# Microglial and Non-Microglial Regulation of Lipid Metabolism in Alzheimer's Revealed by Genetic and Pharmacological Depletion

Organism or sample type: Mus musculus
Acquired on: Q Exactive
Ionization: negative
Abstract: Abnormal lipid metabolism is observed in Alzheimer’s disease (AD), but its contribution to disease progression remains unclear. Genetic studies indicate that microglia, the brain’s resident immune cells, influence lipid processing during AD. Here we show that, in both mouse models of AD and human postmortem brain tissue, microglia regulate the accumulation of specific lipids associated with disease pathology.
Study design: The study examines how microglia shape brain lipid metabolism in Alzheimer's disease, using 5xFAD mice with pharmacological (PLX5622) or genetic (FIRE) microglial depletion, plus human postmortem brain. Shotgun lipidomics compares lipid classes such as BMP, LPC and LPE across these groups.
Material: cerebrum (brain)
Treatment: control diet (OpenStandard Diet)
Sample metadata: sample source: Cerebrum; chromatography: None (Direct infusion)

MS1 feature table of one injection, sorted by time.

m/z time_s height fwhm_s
844.604 110 3.8e4 9
762.999 110 3.4e4 10
822.539 110 3.2e4 6
908.639 110 3.0e4 5
850.569 110 2.9e4 8
711.977 110 2.2e4 5
697.952 110 1.8e4 6
747.495 110 1.6e4 9
812.538 110 6.0e4 9
784.511 110 2.1e4 3
565.518 110 1.8e4 6
868.430 111 3.6e4 16
618.329 111 3.1e4 7
976.421 111 3.0e4 10
801.432 112 4.1e4 9
983.916 112 3.8e4 10
657.948 112 3.4e4 14
711.475 112 2.7e4 13
971.940 112 2.3e4 6
993.924 112 2.2e4 13
702.445 112 2.1e4 10
602.452 113 3.6e4 13
814.559 114 7.3e4 9
773.491 114 7.2e4 4
739.505 114 7.1e4 5
820.511 114 7.1e4 7
727.001 114 7.0e4 8
900.923 114 7.0e4 4
806.495 114 6.9e4 10
568.954 114 6.9e4 9
725.993 114 6.8e4 7
604.313 114 6.7e4 9
650.401 114 6.5e4 9
958.917 114 6.5e4 9
808.548 114 6.4e4 9
804.515 114 6.2e4 9
784.985 114 6.1e4 4
856.928 114 6.0e4 9
859.931 114 6.0e4 4
772.484 114 5.9e4 8
741.382 114 5.6e4 4
635.448 114 5.5e4 8
699.494 114 5.5e4 4
587.318 114 5.5e4 5
793.435 114 5.4e4 6
861.547 114 5.1e4 9
721.499 114 4.9e4 8
933.920 114 4.8e4 7
718.440 114 4.8e4 6
585.451 114 4.7e4 7
602.426 114 4.7e4 7
593.448 114 4.6e4 14
716.521 114 4.3e4 12
806.931 114 4.2e4 9
876.621 114 4.2e4 12
625.953 114 3.9e4 4
734.969 114 3.7e4 8
576.071 114 3.7e4 10
789.475 114 3.6e4 9
608.950 114 3.5e4 9
647.463 114 3.1e4 9
739.379 114 3.1e4 5
557.954 114 2.9e4 4
872.940 114 2.9e4 6
787.394 114 2.8e4 10
658.948 114 2.8e4 4
634.323 114 2.7e4 4
853.844 114 2.7e4 19
632.950 114 2.7e4 12
920.940 114 2.7e4 18
843.592 114 2.7e4 7
758.531 114 2.7e4 16
788.940 114 2.6e4 7
865.569 114 2.4e4 6
714.496 114 2.4e4 9
660.386 114 2.3e4 8
706.956 114 2.3e4 7
591.182 114 2.3e4 2
966.918 114 2.2e4 6
641.949 114 2.1e4 15
918.832 114 7.0e4 6
575.945 114 6.6e4 11
720.857 114 6.4e4 5
703.403 114 5.5e4 9
956.920 114 5.5e4 4
751.503 114 5.4e4 3
598.358 114 5.2e4 4
888.479 114 4.9e4 4
618.446 114 4.8e4 7
990.922 114 4.8e4 9
768.437 114 4.7e4 8
824.939 114 4.7e4 9
891.921 114 4.5e4 5
706.937 114 4.4e4 10
818.434 114 4.4e4 7
730.951 114 4.3e4 12
906.924 114 4.2e4 8
967.922 114 4.1e4 5
760.440 114 4.0e4 13
606.962 114 4.0e4 4
